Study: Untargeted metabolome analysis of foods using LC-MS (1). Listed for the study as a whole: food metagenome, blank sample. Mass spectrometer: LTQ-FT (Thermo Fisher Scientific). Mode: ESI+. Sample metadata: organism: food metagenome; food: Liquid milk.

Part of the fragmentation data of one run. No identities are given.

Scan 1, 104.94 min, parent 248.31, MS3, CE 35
192.150/1000, 164.131/941, 150.153/761, 178.211/727, 163.116/601, 136.088/586, 149.211/513, 135.097/434, 177.360/383, 122.124/223

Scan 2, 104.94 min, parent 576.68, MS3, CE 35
560.712/1000, 324.506/673, 561.772/664, 325.526/133, 252.971/94, 322.269/93, 264.577/58, 198.965/51, 179.255/45, 225.047/32

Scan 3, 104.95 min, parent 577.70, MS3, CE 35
561.574/1000, 325.399/593, 560.278/387, 518.680/155, 343.142/155, 264.334/130, 315.131/121, 562.447/113, 323.232/106, 522.801/94

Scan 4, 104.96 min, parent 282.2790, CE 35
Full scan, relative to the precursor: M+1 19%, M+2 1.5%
266.240/1000, 248.250/886, 178.217/50, 164.138/43, 192.205/40, 199.168/36, 150.117/34, 149.058/26, 152.068/26, 135.978/23

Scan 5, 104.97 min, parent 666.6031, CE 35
648.609/1000, 581.415/323, 336.164/257, 583.321/241, 617.369/218, 617.995/200, 494.302/186, 407.391/183, 625.182/180, 385.226/174

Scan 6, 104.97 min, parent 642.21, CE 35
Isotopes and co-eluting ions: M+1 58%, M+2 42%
370.942/1000, 355.141/721, 445.020/539, 429.078/268, 592.530/163, 223.048/160, 507.349/141, 267.085/132, 611.089/116, 206.965/78

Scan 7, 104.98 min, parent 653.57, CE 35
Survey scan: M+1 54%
635.643/1000, 401.260/646, 383.209/394, 617.201/374, 537.271/338, 406.983/320, 271.139/316, 333.339/285, 419.128/280, 372.275/252

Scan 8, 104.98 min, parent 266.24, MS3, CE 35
248.315/1000, 192.111/48, 150.055/47, 152.006/43, 164.060/34, 178.126/31, 135.979/30, 163.062/27, 124.040/26, 149.055/25

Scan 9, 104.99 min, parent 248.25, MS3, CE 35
192.227/1000, 178.147/853, 150.111/636, 163.197/631, 164.179/621, 136.083/513, 149.153/504, 177.067/426, 135.038/356, 206.340/328

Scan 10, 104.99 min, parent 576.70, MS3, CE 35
560.586/1000, 324.432/494, 561.674/466, 322.285/175, 325.401/137, 264.383/137, 323.771/134, 312.472/130, 287.810/81, 265.579/77

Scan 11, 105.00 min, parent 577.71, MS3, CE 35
561.693/1000, 324.265/485, 325.315/441, 560.477/384, 313.526/84, 295.342/76, 462.678/67, 312.177/60, 431.146/46, 183.964/38

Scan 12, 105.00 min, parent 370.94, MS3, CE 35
355.170/1000, 333.972/27

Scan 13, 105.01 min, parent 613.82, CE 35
610.465/1000, 488.218/882, 546.346/838, 331.707/707, 581.580/658, 355.299/635, 559.152/358

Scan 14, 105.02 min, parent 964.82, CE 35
900.827/1000, 701.739/581

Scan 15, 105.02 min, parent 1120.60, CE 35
460.023/1000, 529.991/708

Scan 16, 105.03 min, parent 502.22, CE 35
413.831/1000, 428.003/578, 415.031/486, 441.815/253, 485.454/83

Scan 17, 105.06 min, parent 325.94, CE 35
269.143/1000, 270.167/445, 238.914/329, 156.956/127

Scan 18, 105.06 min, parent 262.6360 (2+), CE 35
393.400/1000, 238.617/789, 254.059/237, 435.154/179, 237.136/159, 394.258/129, 103.916/102, 288.257/98, 239.544/98, 403.444/83

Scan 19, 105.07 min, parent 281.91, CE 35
240.950/1000, 265.221/146

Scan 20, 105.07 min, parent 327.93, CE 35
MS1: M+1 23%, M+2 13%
286.837/1000, 310.172/109, 309.200/91, 299.682/85, 311.209/85, 131.008/73, 303.790/69, 168.898/63, 283.147/51, 270.330/51

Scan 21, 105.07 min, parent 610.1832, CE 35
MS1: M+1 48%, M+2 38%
355.186/1000, 267.088/164, 281.267/119, 432.452/76, 586.319/75, 221.010/47, 589.400/40, 582.651/38, 489.338/36, 285.075/33

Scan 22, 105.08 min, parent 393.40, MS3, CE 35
376.317/1000, 304.251/506, 322.261/326, 245.150/189, 276.319/156, 259.290/135, 357.299/102, 287.238/73, 377.416/72, 375.227/70

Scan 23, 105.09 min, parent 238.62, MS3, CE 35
229.753/1000, 180.213/379, 194.047/200, 73.708/158, 185.638/136, 215.689/89, 203.158/81, 119.717/70, 89.928/67, 181.115/47

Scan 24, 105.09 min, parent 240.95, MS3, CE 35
212.897/1000, 199.873/587, 196.898/214, 199.200/103, 217.731/49, 155.917/30

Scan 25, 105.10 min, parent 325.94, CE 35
269.129/1000, 284.828/462, 268.049/339, 270.193/85, 305.263/75, 306.079/57, 309.358/38, 296.048/38, 215.001/36, 245.844/32

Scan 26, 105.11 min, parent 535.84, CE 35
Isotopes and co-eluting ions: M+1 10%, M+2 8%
517.385/1000, 533.410/848, 491.718/778, 515.356/510, 494.855/468, 424.066/414, 282.963/395, 490.223/371, 521.593/298, 354.899/244

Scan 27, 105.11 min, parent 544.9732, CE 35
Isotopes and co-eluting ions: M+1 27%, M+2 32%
498.947/1000, 480.976/989, 463.057/196, 508.986/195, 526.857/134, 445.045/87, 507.869/63, 461.032/43, 479.038/42, 531.292/37

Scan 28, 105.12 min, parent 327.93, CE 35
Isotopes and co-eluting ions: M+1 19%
286.754/1000, 307.111/469, 283.781/129, 304.271/116, 318.287/113, 242.861/95, 309.123/89, 233.009/86, 315.970/86, 304.897/81

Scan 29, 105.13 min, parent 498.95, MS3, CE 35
480.911/1000, 463.046/217, 326.871/83, 310.852/79, 423.956/62, 466.799/58, 470.840/51, 408.782/39, 296.692/24

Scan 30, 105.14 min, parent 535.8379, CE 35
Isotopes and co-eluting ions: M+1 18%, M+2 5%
521.536/1000, 512.586/866, 489.736/789, 513.349/653, 526.448/640, 508.621/614, 511.774/612, 501.264/418, 494.742/351, 424.173/332

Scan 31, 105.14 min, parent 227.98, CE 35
186.855/1000, 207.474/76, 216.175/21

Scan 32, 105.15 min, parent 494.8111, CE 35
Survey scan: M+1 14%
453.914/1000, 480.687/54, 376.977/42, 474.820/39, 481.998/26, 465.529/23, 450.152/22, 483.842/21, 468.998/21, 451.867/21

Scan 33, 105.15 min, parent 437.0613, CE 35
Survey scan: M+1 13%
396.045/1000, 400.986/179, 416.011/55, 423.067/29, 399.229/26, 364.824/23, 408.273/22, 330.891/20

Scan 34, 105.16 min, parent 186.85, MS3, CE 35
145.906/1000, 114.881/377, 142.796/335, 124.903/313, 96.794/176, 163.792/52

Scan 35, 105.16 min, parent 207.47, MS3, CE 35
186.888/1000, 113.929/421, 111.895/355, 162.455/350, 164.831/337, 195.789/263, 193.572/203, 141.862/189, 185.399/183, 139.860/133

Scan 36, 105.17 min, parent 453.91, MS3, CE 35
363.912/1000, 408.882/285, 379.835/60

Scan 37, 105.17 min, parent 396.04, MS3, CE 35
336.075/1000, 378.089/546, 276.074/523, 306.073/178, 276.758/145, 386.807/133, 360.219/113, 234.168/102, 354.797/93, 288.066/78

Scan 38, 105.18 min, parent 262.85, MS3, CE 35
174.814/1000, 172.762/859, 218.907/361, 190.856/262, 216.886/61, 234.705/55, 213.863/20

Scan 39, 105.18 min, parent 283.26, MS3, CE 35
262.825/1000, 271.590/293, 280.620/41

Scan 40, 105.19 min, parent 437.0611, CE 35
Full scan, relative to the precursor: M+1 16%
396.083/1000, 416.179/179, 392.837/107, 401.049/87, 364.776/84, 395.407/77, 390.655/68, 391.797/59, 408.438/59, 422.121/57

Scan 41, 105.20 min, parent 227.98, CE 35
186.928/1000, 185.988/29, 207.920/21

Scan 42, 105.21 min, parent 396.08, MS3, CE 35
276.104/1000, 336.075/801, 377.997/486, 337.209/249, 234.013/227, 294.259/163, 349.678/162, 354.723/130, 259.764/119, 251.898/112

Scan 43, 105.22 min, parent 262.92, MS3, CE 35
172.802/1000, 174.808/929, 218.913/362, 190.854/256, 234.924/68, 216.809/34

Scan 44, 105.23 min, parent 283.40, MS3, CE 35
262.726/1000, 271.743/342

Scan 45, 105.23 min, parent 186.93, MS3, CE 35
145.894/1000, 142.959/329, 114.903/229, 124.776/196, 96.887/103, 163.573/20

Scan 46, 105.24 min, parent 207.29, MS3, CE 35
142.055/1000, 193.533/911, 186.829/902, 162.884/646, 178.012/473, 198.903/467, 171.284/397, 195.944/378, 164.891/306, 198.259/244

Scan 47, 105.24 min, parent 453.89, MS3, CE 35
363.870/1000, 408.875/306, 379.926/89, 381.588/26, 319.833/26

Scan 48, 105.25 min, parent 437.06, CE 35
396.011/1000, 416.045/338, 416.796/208, 423.364/138, 418.911/108, 427.889/96, 393.163/91, 414.885/87, 400.296/84, 387.969/75

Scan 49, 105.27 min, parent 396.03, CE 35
336.074/1000, 378.014/561, 276.055/547, 234.045/418, 355.821/322, 277.107/235, 337.057/220, 306.062/151, 375.099/109, 359.928/91

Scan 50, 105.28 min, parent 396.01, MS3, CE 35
275.872/1000, 377.829/806, 335.917/789, 289.911/617, 233.921/590, 277.174/559, 302.047/347, 261.873/265, 349.804/248, 337.107/226

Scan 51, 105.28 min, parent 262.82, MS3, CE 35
172.885/1000, 174.864/1000, 218.848/312, 190.914/291, 234.984/43, 216.873/27

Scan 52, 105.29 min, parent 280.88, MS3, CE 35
262.839/1000, 271.495/66, 267.375/55

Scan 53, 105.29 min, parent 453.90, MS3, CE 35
363.908/1000, 408.999/147, 381.286/65, 408.202/56, 353.895/31, 435.954/22

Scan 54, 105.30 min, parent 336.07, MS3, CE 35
259.818/1000, 276.007/850, 318.137/575, 233.990/421, 258.062/184, 276.991/110, 242.163/107, 216.787/98, 216.102/88, 195.942/59

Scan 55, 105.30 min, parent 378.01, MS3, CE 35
275.829/1000, 234.138/931, 241.903/820, 304.098/469, 332.273/324, 312.117/280, 331.671/271, 259.247/233, 313.937/228, 257.749/219

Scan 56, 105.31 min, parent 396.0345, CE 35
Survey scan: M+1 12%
336.086/1000, 276.010/752, 378.013/613, 234.006/500, 355.847/379, 336.978/275, 305.883/182, 276.973/143, 382.373/143, 374.931/138

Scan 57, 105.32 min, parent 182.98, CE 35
141.886/1000

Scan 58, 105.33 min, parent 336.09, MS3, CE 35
276.046/1000, 260.020/675, 318.190/465, 233.930/352, 276.902/268, 242.049/258, 216.921/161, 258.960/139, 278.083/115, 216.077/113

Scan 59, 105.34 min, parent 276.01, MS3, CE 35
209.975/1000, 203.994/708, 239.831/423, 257.853/407, 181.894/369, 173.942/260, 217.962/111, 199.886/94, 228.056/82, 197.888/70

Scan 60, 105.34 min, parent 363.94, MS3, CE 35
318.811/1000, 319.839/964, 291.851/49, 273.956/41, 336.495/27

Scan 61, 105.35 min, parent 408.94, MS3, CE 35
318.831/1000, 401.744/26, 363.907/24, 336.169/20

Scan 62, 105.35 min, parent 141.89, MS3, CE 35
97.842/1000, 113.893/56

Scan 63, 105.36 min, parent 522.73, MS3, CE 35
478.779/1000, 416.813/116, 496.646/74, 434.986/45, 432.610/33, 496.040/29, 479.758/24

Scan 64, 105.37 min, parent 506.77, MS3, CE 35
462.750/1000, 480.669/319, 463.586/214, 416.621/134, 400.803/89

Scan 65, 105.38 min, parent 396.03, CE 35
336.066/1000, 275.972/576, 378.015/487, 355.721/358, 234.039/289, 336.960/174, 277.023/142, 306.089/104, 375.229/83, 372.303/65

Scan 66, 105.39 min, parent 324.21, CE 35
268.109/1000, 212.059/30

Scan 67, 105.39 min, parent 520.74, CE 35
476.832/1000, 484.148/491, 479.866/309, 515.474/300, 492.717/266, 497.978/262, 493.362/243, 502.962/222, 494.171/175, 477.747/172

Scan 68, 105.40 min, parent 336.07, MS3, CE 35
275.936/1000, 259.984/614, 318.068/462, 277.075/348, 234.074/181, 277.890/161, 204.034/131, 216.735/118, 215.570/106, 258.112/104

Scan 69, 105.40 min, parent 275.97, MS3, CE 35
203.960/1000, 200.087/791, 209.956/476, 173.797/342, 181.948/342, 257.870/339, 215.812/334, 227.985/160, 239.962/159, 198.104/59

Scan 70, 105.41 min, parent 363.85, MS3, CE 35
318.848/1000, 319.904/993, 291.877/82, 273.882/46

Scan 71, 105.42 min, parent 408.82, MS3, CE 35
318.893/1000

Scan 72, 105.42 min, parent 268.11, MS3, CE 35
212.055/1000, 252.209/44

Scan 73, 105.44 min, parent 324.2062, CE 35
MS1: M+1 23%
268.152/1000, 212.119/27, 306.169/21

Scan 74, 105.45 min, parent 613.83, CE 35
523.812/1000, 572.622/724, 599.189/572, 606.856/415, 573.697/411, 518.884/407, 582.259/399, 541.433/397, 595.854/320, 477.787/281

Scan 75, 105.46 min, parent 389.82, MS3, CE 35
345.736/1000, 283.769/793, 301.863/337, 363.623/220, 361.846/99, 317.807/44, 346.866/28, 302.841/27

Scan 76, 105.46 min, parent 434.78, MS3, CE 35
389.833/1000, 362.787/657, 390.919/632, 328.873/409, 380.791/162, 344.652/144, 425.446/128, 406.999/107, 407.624/82, 363.834/65

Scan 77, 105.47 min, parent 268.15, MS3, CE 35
212.127/1000, 252.200/89

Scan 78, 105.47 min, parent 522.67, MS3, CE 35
478.702/1000, 416.740/114, 496.520/113, 434.839/24

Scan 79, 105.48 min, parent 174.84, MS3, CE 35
172.874/1000, 128.824/517, 92.780/180

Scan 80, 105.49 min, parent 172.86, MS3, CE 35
128.767/1000

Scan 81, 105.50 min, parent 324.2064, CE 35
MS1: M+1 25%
268.224/1000, 212.179/27, 288.022/21

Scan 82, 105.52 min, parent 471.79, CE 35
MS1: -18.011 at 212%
453.937/1000, 450.969/867, 431.756/781, 442.276/439, 451.794/430, 430.815/350, 429.972/291, 449.715/290, 458.303/270, 462.381/269

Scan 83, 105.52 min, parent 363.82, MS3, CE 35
318.881/1000, 319.964/709, 273.884/94, 291.858/62

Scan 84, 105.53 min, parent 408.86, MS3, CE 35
318.820/1000, 319.768/53

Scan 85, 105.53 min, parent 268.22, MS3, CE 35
212.149/1000, 252.195/69

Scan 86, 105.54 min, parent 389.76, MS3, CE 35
345.876/1000, 283.772/828, 301.854/214, 346.898/163, 363.762/98, 361.799/70, 315.798/37, 284.809/26

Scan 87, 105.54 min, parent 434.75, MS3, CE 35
390.809/1000, 362.838/989, 328.791/465, 389.754/251, 344.850/241, 346.863/154, 408.524/90, 345.969/80, 363.757/57, 391.906/42

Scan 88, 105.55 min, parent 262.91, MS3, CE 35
172.855/1000, 174.846/862, 218.947/435, 190.814/273, 217.061/52, 235.068/44, 186.871/29

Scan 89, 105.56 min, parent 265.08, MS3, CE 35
249.108/1000

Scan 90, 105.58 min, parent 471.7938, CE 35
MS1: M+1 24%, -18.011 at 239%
453.854/1000, 425.893/666, 430.964/590, 462.140/498, 218.073/330, 434.524/322, 448.363/312, 458.056/311, 451.313/302, 431.719/301

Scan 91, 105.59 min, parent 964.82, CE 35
890.372/1000, 922.515/663, 663.734/604, 925.085/299, 262.199/261, 840.695/245, 665.360/214, 783.869/179, 863.089/152, 846.392/151

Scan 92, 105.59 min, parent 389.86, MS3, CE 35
345.854/1000, 283.696/722, 301.755/184, 346.844/66, 361.987/54, 315.776/45, 364.195/25

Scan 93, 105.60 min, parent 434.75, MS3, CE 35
389.868/1000, 390.811/677, 362.816/593, 344.762/336, 328.823/323, 346.849/169, 407.578/155, 363.708/73, 216.579/26

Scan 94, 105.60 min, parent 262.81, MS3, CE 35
174.923/1000, 172.861/838, 218.959/460, 190.811/344, 232.814/126, 244.860/53, 174.256/44, 216.953/35, 147.949/25

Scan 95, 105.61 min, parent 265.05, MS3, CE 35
249.080/1000

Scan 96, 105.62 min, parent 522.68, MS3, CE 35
478.799/1000, 496.477/118, 416.925/68

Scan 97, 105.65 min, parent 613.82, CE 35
523.910/1000, 589.522/688, 572.789/501, 541.459/443, 513.612/327, 584.784/304, 574.374/300, 602.231/262, 358.251/242, 539.957/213

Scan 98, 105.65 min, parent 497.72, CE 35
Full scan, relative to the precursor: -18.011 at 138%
477.001/1000, 479.777/595, 456.762/452, 454.873/446, 489.996/403, 488.285/313, 478.786/277, 469.900/273, 363.164/262, 409.070/224

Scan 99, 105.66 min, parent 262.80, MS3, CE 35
174.793/1000, 172.856/955, 218.897/475, 190.889/201, 244.624/134, 233.015/56, 235.066/23, 216.984/22

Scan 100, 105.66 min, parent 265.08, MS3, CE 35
249.027/1000

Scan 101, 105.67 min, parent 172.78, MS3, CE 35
128.824/1000, 144.819/391

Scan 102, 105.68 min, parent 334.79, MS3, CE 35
306.816/1000, 272.850/224, 288.804/214, 324.924/189

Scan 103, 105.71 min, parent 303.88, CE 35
262.899/1000, 280.795/228, 281.853/93, 218.990/81, 265.041/65, 214.066/49, 285.819/49, 289.083/47, 258.073/37, 235.139/28

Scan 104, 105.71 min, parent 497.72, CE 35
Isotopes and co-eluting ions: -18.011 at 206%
479.873/1000, 460.922/584, 453.740/513, 492.225/507, 408.997/387, 488.110/332, 472.650/267, 456.953/240, 477.440/228, 483.092/211

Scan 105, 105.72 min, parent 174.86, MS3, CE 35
147.001/1000, 172.863/603, 157.136/348, 128.491/302

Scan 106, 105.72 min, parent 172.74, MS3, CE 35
128.668/1000

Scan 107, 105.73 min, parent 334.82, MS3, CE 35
306.803/1000, 324.841/170, 288.870/158, 272.798/147, 290.943/36

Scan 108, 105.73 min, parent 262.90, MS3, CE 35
172.883/1000, 174.881/795, 218.828/366, 190.851/313, 234.771/35, 232.866/34

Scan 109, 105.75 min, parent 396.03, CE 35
336.108/1000, 355.860/664, 377.963/429, 275.934/292, 234.025/236, 302.035/188, 384.288/141, 375.401/139, 363.677/133, 360.271/128

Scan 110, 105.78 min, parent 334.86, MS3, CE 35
306.821/1000, 288.931/243, 324.736/213, 272.859/128, 290.776/38

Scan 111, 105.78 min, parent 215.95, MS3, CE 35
197.994/1000, 169.843/374, 157.759/271, 187.171/258, 188.024/257, 186.233/138, 206.194/74, 148.000/72, 173.841/62, 145.971/48

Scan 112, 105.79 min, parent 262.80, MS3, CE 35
172.818/1000, 174.823/739, 190.991/168, 218.996/167, 190.276/53, 236.663/42

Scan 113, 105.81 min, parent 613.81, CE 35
523.739/1000, 541.624/816, 589.746/680, 592.776/658, 590.493/580, 604.697/579, 548.465/564, 557.173/472, 564.152/461, 357.308/395

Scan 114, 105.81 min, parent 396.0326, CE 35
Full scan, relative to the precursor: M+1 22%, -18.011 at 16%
276.091/1000, 355.749/793, 336.036/693, 377.408/538, 366.098/426, 380.221/390, 336.878/379, 233.928/258, 382.398/231, 367.103/191

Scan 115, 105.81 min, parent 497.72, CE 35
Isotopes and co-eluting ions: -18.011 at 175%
488.006/1000, 479.900/634, 489.033/448, 468.508/380, 474.900/362, 407.904/301, 457.755/300, 422.955/253, 451.667/243, 461.824/237

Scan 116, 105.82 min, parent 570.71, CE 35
496.846/1000, 480.886/453, 550.514/81, 547.370/75, 490.886/50, 525.710/34, 526.720/34, 481.770/34, 357.191/32, 310.785/31

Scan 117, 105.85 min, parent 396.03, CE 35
335.990/1000, 355.884/871, 276.056/685, 377.997/579, 306.128/355, 381.980/287, 359.352/285, 384.352/190, 233.842/184, 277.134/157

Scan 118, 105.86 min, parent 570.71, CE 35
496.886/1000, 480.859/425, 534.422/243, 498.011/221, 489.227/106, 549.301/84, 550.859/53, 456.992/53, 174.200/51, 505.955/47
